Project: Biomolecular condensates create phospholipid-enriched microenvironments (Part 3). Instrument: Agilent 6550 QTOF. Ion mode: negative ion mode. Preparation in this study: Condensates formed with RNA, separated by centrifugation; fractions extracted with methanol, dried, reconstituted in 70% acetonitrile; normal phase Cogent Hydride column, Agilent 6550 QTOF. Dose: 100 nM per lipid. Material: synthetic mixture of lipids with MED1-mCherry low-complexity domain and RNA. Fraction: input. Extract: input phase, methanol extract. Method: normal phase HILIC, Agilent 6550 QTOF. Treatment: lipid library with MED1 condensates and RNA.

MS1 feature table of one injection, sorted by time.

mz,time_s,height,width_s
256.236,1664,1.3e4,119
373.008,1665,1.2e4,5
950.157,1665,1.2e4,14
289.250,1668,1.4e4,13
129.092,1668,1.2e4,11
192.031,1673,2.5e4,10
294.984,1673,1.4e4,12
347.003,1673,1.2e4,13
295.155,1676,1.2e4,4
192.034,1680,2.4e4,6
237.055,1682,3.9e4,15
75.009,1682,1.4e4,20
185.155,1684,1.3e4,13
202.999,1686,1.2e4,6
192.030,1687,2.3e4,5
193.011,1692,1.6e4,16
294.983,1692,1.2e4,6
159.066,1697,1.5e4,41
972.139,1697,1.5e4,152
341.009,1698,1.4e4,20
209.028,1699,1.4e4,24
266.018,1701,1.4e4,17
257.139,1712,1.5e4,181
208.142,1712,1.4e4,19
188.025,1713,1.3e4,9
75.009,1714,1.5e4,18
120.035,1715,1.4e4,22
303.055,1716,1.5e4,10
636.085,1718,1.5e4,154
297.006,1723,1.4e4,8
303.054,1728,1.4e4,9
349.057,1728,1.3e4,6
972.139,1730,1.5e4,11
237.055,1732,3.6e4,20
